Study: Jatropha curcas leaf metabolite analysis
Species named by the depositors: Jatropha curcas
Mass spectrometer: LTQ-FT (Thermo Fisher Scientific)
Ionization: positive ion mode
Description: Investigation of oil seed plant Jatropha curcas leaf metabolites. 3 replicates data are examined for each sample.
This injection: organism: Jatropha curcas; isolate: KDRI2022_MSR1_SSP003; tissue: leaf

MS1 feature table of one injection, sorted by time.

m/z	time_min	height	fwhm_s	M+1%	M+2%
382.029	8.77	3.4e3	19	-	-
249.207	8.80	6.0e3	12	-	-
816.942	8.80	3.1e3	80	-	-
405.447	8.97	2.7e3	24	-	-
271.188	9.03	1.5e4	18	-	-
304.641	9.03	7.2e3	40	58	-
208.039	9.03	4.6e3	24	-	-
305.136	9.03	4.1e3	17	-	-
405.196	9.03	3.5e3	39	-	-
213.018	9.03	3.1e3	13	-	-
266.233	9.06	5.4e3	15	-	-
405.208	9.06	3.8e3	13	56	-
553.930	9.10	3.5e3	22	-	-
812.421	9.10	2.9e3	31	-	-
677.268	9.10	2.7e3	43	-	-
236.184	9.14	9.4e3	42	-	-
309.004	9.14	3.9e3	8	-	-
324.207	9.14	3.3e3	56	-	-
470.357	9.20	4.5e3	66	-	-
310.001	9.20	4.0e3	7	-	-
829.390	9.20	2.9e3	21	-	-
832.397	9.20	2.7e3	9	-	-
381.036	9.23	5.8e3	38	-	-
311.001	9.23	4.0e3	22	-	-
379.039	9.26	1.3e4	50	-	-
815.993	9.26	4.5e3	13	-	-
821.893	9.26	2.7e3	34	-	-
313.034	9.34	7.5e3	5	-	-
755.064	9.34	5.5e3	14	-	-
381.036	9.34	4.3e3	10	-	-
311.001	9.34	3.6e3	15	-	-
377.042	9.37	1.8e4	15	-	-
423.008	9.37	1.8e4	9	-	-
429.026	9.37	1.4e4	8	-	-
637.018	9.37	9.5e3	7	-	-
615.011	9.37	5.7e3	7	-	-
451.007	9.37	5.7e3	9	-	-
753.067	9.37	5.2e3	12	-	-
615.026	9.37	5.0e3	7	-	-
429.013	9.37	4.9e3	7	-	-
215.013	9.37	3.8e3	9	-	-
382.029	9.37	2.9e3	34	-	-
215.016	9.40	1.1e4	10	-	-
444.990	9.40	6.5e3	7	-	-
232.521	9.40	5.2e3	10	-	-
658.999	9.40	5.0e3	7	-	-
823.291	9.40	5.0e3	12	-	-
309.004	9.40	4.9e3	27	-	-
210.061	9.40	4.9e3	8	-	-
236.998	9.40	3.7e3	14	-	-
215.015	9.40	3.7e3	7	-	-
429.021	9.40	2.9e3	7	-	-
540.613	9.43	5.9e3	73	-	-
309.995	9.43	4.7e3	46	-	-
215.016	9.43	3.4e3	14	-	-
236.180	9.43	3.2e3	65	-	-
318.013	9.43	3.1e3	10	-	-
304.641	9.46	7.6e3	71	-	-
313.035	9.46	6.8e3	12	-	-
626.279	9.46	3.1e3	68	-	-
271.188	9.49	1.4e4	29	-	-
405.459	9.49	3.4e3	24	-	-
271.186	9.49	3.1e3	16	-	-
812.420	9.54	3.1e3	27	-	-
377.042	9.58	1.6e4	27	-	-
304.634	9.58	5.4e3	59	-	-
305.136	9.58	3.9e3	55	-	-
294.264	9.58	3.1e3	44	-	-
213.018	9.66	2.8e3	16	-	-
405.459	9.70	3.4e3	27	-	-
236.185	9.73	6.4e3	13	-	-
491.336	9.73	4.3e3	48	-	-
553.930	9.76	3.2e3	18	-	-
405.447	9.85	2.8e3	13	-	-
379.039	9.88	1.2e4	16	-	-
470.357	9.88	5.3e3	12	-	-
405.208	9.88	3.7e3	9	-	-
304.635	9.91	3.3e3	5	-	-
309.004	9.94	4.4e3	30	-	-
208.039	9.94	2.9e3	29	-	-
613.159	9.94	2.7e3	18	-	-
307.083	9.96	3.4e3	21	-	-
379.039	9.99	1.2e4	11	-	-
381.036	9.99	5.0e3	23	-	-
1124.649	10.02	3.9e3	173	45	-
405.458	10.11	3.3e3	18	-	-
608.268	10.14	4.5e3	53	-	-
271.188	10.20	1.5e4	45	18	-
311.996	10.20	7.9e3	11	-	-
405.208	10.20	4.6e3	33	-	-
405.196	10.23	3.1e3	12	-	-
208.039	10.32	3.1e3	36	-	-
405.459	10.35	3.4e3	20	-	-
304.634	10.38	6.5e3	27	-	-
553.931	10.38	3.3e3	26	-	-
816.970	10.41	4.0e3	237	-	-
818.968	10.41	3.3e3	54	-	-
309.004	10.50	4.7e3	11	-	-
491.336	10.50	4.5e3	15	-	-
470.357	10.50	4.2e3	26	-	-
570.325	10.50	4.1e3	45	-	-
236.185	10.53	8.9e3	7	-	-
818.984	10.53	8.9e3	240	32	30
249.206	10.53	8.4e3	25	-	-
815.993	10.53	5.7e3	140	-	-
382.029	10.53	3.5e3	33	-	-
562.342	10.53	2.8e3	92	-	-
311.996	10.66	9.5e3	13	-	-
236.184	10.66	8.7e3	86	-	-
812.992	10.66	6.7e3	83	-	-
470.357	10.66	4.4e3	23	-	-
305.135	10.66	3.9e3	7	-	-
378.025	10.69	1.6e4	33	-	-
271.189	10.69	1.0e4	7	-	-
304.641	10.69	7.4e3	13	59	-
832.900	10.69	3.1e3	35	-	-
379.039	10.71	1.4e4	26	-	-
304.634	10.71	5.8e3	20	-	-
810.439	10.71	4.5e3	47	44	-
491.336	10.71	4.3e3	12	-	-
405.208	10.71	4.2e3	22	-	-
609.304	10.71	2.9e3	18	-	-
391.285	10.71	2.6e3	29	-	-
236.184	10.75	7.3e3	14	-	-
405.459	10.75	3.5e3	24	-	-
610.212	10.75	3.4e3	25	-	-
677.269	10.75	2.7e3	76	-	-
324.207	10.75	2.6e3	11	-	-
309.005	10.77	3.2e3	16	-	-
821.362	10.81	2.6e3	92	-	-
377.042	10.83	2.0e4	43	-	-
469.354	10.83	1.4e4	83	-	-
379.039	10.83	1.3e4	9	-	-
309.004	10.83	4.8e3	11	15	-
266.233	10.83	4.6e3	34	-	-
405.208	10.83	4.6e3	13	-	-
305.136	10.83	3.9e3	27	-	-
405.196	10.83	3.7e3	33	-	-
208.039	10.83	3.0e3	25	-	-
821.893	10.83	2.9e3	58	-	-
405.459	11.08	3.1e3	30	-	-
379.039	11.11	1.2e4	13	-	-
249.206	11.11	7.4e3	39	-	-
311.001	11.11	4.3e3	77	-	-
811.904	11.11	3.7e3	52	-	-
832.398	11.11	2.9e3	41	-	-
305.136	11.20	3.9e3	20	-	-
379.039	11.23	1.3e4	32	-	-
304.641	11.23	7.3e3	32	50	-
817.990	11.23	5.8e3	131	-	-
309.004	11.23	4.9e3	30	-	-
405.208	11.23	3.8e3	39	39	-
541.282	11.23	3.2e3	29	-	-
324.207	11.23	2.7e3	54	-	-
208.039	11.28	3.1e3	12	-	-
236.184	11.49	7.8e3	14	-	-
304.634	11.49	4.7e3	11	-	-
309.004	11.49	4.5e3	7	-	-
405.196	11.52	3.6e3	13	-	-
379.039	11.55	1.0e4	12	-	-
305.142	11.55	3.6e3	21	-	-
304.634	11.58	4.9e3	14	-	-
381.036	11.61	5.5e3	43	-	-
311.001	11.64	3.7e3	16	-	-
377.042	11.67	1.8e4	9	-	-
469.354	11.67	1.2e4	41	-	-
491.336	11.67	4.4e3	92	-	-
405.208	11.67	4.2e3	21	27	-
405.196	11.67	3.7e3	9	-	-
405.459	11.67	3.6e3	20	-	-
304.641	11.70	6.6e3	30	-	-
305.136	11.70	4.1e3	20	-	-
208.039	11.73	3.1e3	23	-	-
382.029	11.79	3.3e3	20	-	-
377.042	11.82	1.7e4	13	-	-
469.354	11.82	1.1e4	19	-	-
309.004	11.82	4.4e3	21	-	-
311.001	11.82	3.6e3	25	-	-
812.420	11.85	3.4e3	71	-	-
814.973	11.91	3.7e3	233	-	-
304.641	11.94	6.5e3	25	-	-
540.947	11.94	4.8e3	14	-	-
553.931	11.94	3.9e3	9	-	-
382.029	11.94	3.1e3	14	-	-
541.280	12.06	2.6e3	12	-	-
236.184	12.08	9.1e3	26	-	-
612.290	12.08	2.7e3	19	-	-
377.042	12.14	2.0e4	32	-	-
379.039	12.14	1.5e4	32	-	-
469.354	12.14	1.3e4	21	34	-
249.206	12.14	7.9e3	42	-	-
236.184	12.14	6.6e3	9	-	-
311.001	12.14	3.7e3	16	-	-
305.137	12.14	3.6e3	9	-	-
632.266	12.14	3.6e3	62	-	-
405.447	12.14	3.5e3	48	-	-
405.459	12.17	3.7e3	42	-	-
415.198	12.23	3.1e3	10	-	-
208.039	12.26	3.1e3	33	-	-
820.980	12.26	3.0e3	12	-	-
